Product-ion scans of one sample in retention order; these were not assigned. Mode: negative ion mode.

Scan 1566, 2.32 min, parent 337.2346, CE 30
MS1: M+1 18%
[Peak: 255.2319, Intensity: 12; Peak: 256.2353, Intensity: 100]

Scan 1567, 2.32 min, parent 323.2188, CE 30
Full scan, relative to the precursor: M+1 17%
[Peak: 255.2317, Intensity: 100; Peak: 323.2188, Intensity: 22]

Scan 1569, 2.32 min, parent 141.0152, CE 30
[Peak: 87.7419, Intensity: 45; Peak: 107.5212, Intensity: 48; Peak: 117.0482, Intensity: 57; Peak: 141.0182, Intensity: 100]

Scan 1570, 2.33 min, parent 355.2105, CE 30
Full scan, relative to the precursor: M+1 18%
[Peak: 78.9640, Intensity: 4; Peak: 98.9703, Intensity: 78; Peak: 255.2317, Intensity: 100; Peak: 256.2359, Intensity: 8; Peak: 257.2384, Intensity: 15; Peak: 259.2547, Intensity: 4]

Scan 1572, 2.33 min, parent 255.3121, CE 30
[Peak: 255.1666, Intensity: 1; Peak: 255.2317, Intensity: 100; Peak: 255.3165, Intensity: 1]

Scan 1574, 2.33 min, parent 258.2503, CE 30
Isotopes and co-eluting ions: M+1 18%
[Peak: 258.1705, Intensity: 1; Peak: 258.1810, Intensity: 1; Peak: 258.2506, Intensity: 100; Peak: 258.3154, Intensity: 1]

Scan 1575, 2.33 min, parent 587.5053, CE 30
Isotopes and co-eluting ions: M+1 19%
[Peak: 255.2317, Intensity: 100]

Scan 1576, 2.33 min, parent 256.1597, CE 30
[Peak: 256.1717, Intensity: 1; Peak: 256.2352, Intensity: 100; Peak: 256.3008, Intensity: 1; Peak: 256.3153, Intensity: 1]

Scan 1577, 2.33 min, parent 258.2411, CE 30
[Peak: 258.1872, Intensity: 1; Peak: 258.2505, Intensity: 100; Peak: 258.3178, Intensity: 1]

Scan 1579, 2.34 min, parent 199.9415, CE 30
[Peak: 76.6810, Intensity: 83; Peak: 82.7797, Intensity: 79; Peak: 152.6212, Intensity: 98; Peak: 169.8754, Intensity: 100]

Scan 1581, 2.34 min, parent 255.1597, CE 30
[Peak: 255.1508, Intensity: 1; Peak: 255.2318, Intensity: 100; Peak: 255.2938, Intensity: 1]

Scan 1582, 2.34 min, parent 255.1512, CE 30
[Peak: 255.1664, Intensity: 1; Peak: 255.2318, Intensity: 100; Peak: 255.3151, Intensity: 1]

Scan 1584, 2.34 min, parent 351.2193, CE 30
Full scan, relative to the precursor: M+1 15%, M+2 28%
[Peak: 255.2317, Intensity: 100]

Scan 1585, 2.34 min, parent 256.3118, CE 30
[Peak: 256.1694, Intensity: 1; Peak: 256.2352, Intensity: 100]

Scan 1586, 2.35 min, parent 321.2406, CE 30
[Peak: 255.2318, Intensity: 100; Peak: 256.2352, Intensity: 4]

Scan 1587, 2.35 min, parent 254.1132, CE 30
[Peak: 70.6060, Intensity: 96; Peak: 90.5449, Intensity: 90; Peak: 91.1931, Intensity: 82; Peak: 94.7351, Intensity: 94; Peak: 139.3855, Intensity: 92; Peak: 143.0358, Intensity: 94; Peak: 159.4387, Intensity: 100]

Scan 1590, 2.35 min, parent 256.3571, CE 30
[Peak: 256.1702, Intensity: 1; Peak: 256.1842, Intensity: 1; Peak: 256.2352, Intensity: 100; Peak: 256.3189, Intensity: 1]

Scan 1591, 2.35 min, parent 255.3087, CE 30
[Peak: 255.2317, Intensity: 100; Peak: 255.2970, Intensity: 1]

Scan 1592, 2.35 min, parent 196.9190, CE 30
[Peak: 109.4261, Intensity: 100; Peak: 179.5167, Intensity: 87]

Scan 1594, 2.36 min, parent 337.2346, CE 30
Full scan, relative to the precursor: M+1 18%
[Peak: 255.2317, Intensity: 100; Peak: 337.2346, Intensity: 23]

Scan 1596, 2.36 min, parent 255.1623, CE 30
[Peak: 255.1670, Intensity: 1; Peak: 255.2317, Intensity: 100; Peak: 255.3142, Intensity: 1]

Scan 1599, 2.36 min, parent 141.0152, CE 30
[Peak: 87.5857, Intensity: 100; Peak: 123.7760, Intensity: 84]

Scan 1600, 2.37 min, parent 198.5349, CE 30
[Peak: 97.9584, Intensity: 85; Peak: 156.0114, Intensity: 100; Peak: 164.5473, Intensity: 80]

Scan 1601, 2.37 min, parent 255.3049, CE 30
[Peak: 255.1505, Intensity: 1; Peak: 255.2317, Intensity: 100; Peak: 255.2954, Intensity: 1]

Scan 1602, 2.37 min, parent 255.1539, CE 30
[Peak: 255.1665, Intensity: 1; Peak: 255.2317, Intensity: 100; Peak: 255.3150, Intensity: 1]

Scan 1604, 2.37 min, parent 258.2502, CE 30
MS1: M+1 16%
[Peak: 199.0919, Intensity: 1; Peak: 258.2502, Intensity: 100]

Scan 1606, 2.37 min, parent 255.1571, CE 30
[Peak: 255.1528, Intensity: 1; Peak: 255.2317, Intensity: 100; Peak: 255.2950, Intensity: 1]

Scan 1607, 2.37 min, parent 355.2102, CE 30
[Peak: 78.9641, Intensity: 5; Peak: 96.9749, Intensity: 3; Peak: 98.9702, Intensity: 89; Peak: 255.2318, Intensity: 100; Peak: 256.2356, Intensity: 8; Peak: 257.2382, Intensity: 12]

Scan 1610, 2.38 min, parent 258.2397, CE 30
[Peak: 258.1667, Intensity: 1; Peak: 258.2500, Intensity: 100; Peak: 258.3167, Intensity: 1]

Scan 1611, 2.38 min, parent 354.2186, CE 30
[Peak: 255.2318, Intensity: 37; Peak: 256.2353, Intensity: 100; Peak: 258.2477, Intensity: 4]

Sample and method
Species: Homo sapiens
MS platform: Thermo Q Exactive Plus Orbitrap
Method: CSH, negative mode
Material: jejunum lumen supernatant
Time: time point 14
Run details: factor: Time point 14
Data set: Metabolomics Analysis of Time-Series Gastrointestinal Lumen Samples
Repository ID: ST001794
